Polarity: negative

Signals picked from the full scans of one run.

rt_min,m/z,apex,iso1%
6.39,246.937,1.4e1,-
6.39,146.934,1.1e1,-
6.43,827.022,2.4e1,-
6.43,758.056,1.9e1,-
6.44,824.019,1.5e1,-
6.46,143.898,1.7e1,-
6.46,322.758,6.1e0,-
6.48,144.895,2.2e1,-
6.48,1002.362,1.2e1,-
6.51,240.861,1.5e1,-
6.53,300.781,1.0e1,-
6.56,148.905,1.5e1,-
6.56,775.286,5.1e0,-
6.58,302.788,1.4e1,-
6.58,117.926,1.2e1,-
6.58,174.860,1.2e1,-
6.58,145.896,9.1e0,-
6.60,148.901,1.5e1,-
6.60,259.819,1.0e1,-
6.60,303.788,6.5e0,-
6.60,190.922,4.1e0,-
6.61,143.899,2.1e1,-
6.61,140.900,1.9e1,-
6.61,821.285,1.4e1,-
6.61,214.824,4.1e0,-
6.63,178.846,1.5e1,-
6.63,404.728,3.0e0,-
6.65,270.859,1.1e1,-
6.67,304.782,1.7e1,-
6.68,783.212,1.7e1,-
6.68,174.865,1.2e1,-
6.70,536.114,2.3e1,-
6.70,242.866,9.7e0,-
6.70,401.807,8.1e0,-
6.70,846.230,7.2e0,-
6.72,476.106,1.0e1,-
6.72,789.053,9.1e0,-
6.72,101.968,7.0e0,-
6.72,760.034,4.1e0,-
6.73,145.899,9.1e0,-
6.73,174.894,5.1e0,-
6.75,144.896,2.5e1,-
6.75,115.920,2.2e1,-
6.75,800.054,1.2e1,-
6.75,137.012,1.0e1,-
6.75,827.013,8.1e0,-
6.77,699.121,2.5e1,-
6.77,642.131,1.8e1,-
6.77,672.135,1.1e1,-
6.77,146.936,1.0e1,-
6.77,184.893,8.1e0,-
6.77,704.518,7.1e0,-
6.78,825.015,1.0e1,-
6.78,179.859,4.1e0,-
6.80,176.858,1.4e1,-
6.82,344.858,9.1e0,-
6.85,701.153,1.2e1,-
6.85,740.232,1.2e1,-
6.87,250.938,1.5e1,-
6.87,305.778,1.1e1,-
6.89,586.089,2.0e1,-
6.92,248.940,1.8e1,-
6.92,187.887,6.5e0,-
6.94,102.951,1.4e1,-
6.94,216.821,5.1e0,-
6.99,115.920,1.8e1,-
6.99,246.935,1.5e1,-
6.99,117.928,1.2e1,-
6.99,101.969,7.5e0,-
6.99,1096.269,5.1e0,-
6.99,127.870,3.8e0,-
7.01,343.212,1.3e1,-
7.01,1078.316,1.2e1,-
7.01,218.833,1.0e1,-
7.01,174.868,9.1e0,-
7.01,256.824,9.1e0,-
7.04,330.241,1.3e1,-
7.04,100.934,8.1e0,-
7.04,732.275,5.1e0,-
7.06,104.928,8.1e0,-
7.07,173.866,5.1e0,-
7.09,200.892,1.7e1,-
7.09,247.804,4.1e0,-
7.09,363.723,4.0e0,-
7.11,142.892,1.8e1,-
7.11,1046.401,3.0e0,-
7.13,102.930,7.1e0,-
7.14,184.885,7.1e0,-
7.14,177.864,7.1e0,-
7.16,114.933,3.2e0,-
7.18,302.781,1.4e1,-
7.18,270.861,1.1e1,-
7.18,118.926,7.1e0,-
7.18,129.937,4.1e0,-
7.19,685.154,2.2e1,-
7.19,146.893,2.0e1,-
7.23,102.945,1.9e1,-
7.24,145.902,1.5e1,-
7.24,784.095,1.5e1,-
7.24,492.088,4.1e0,-
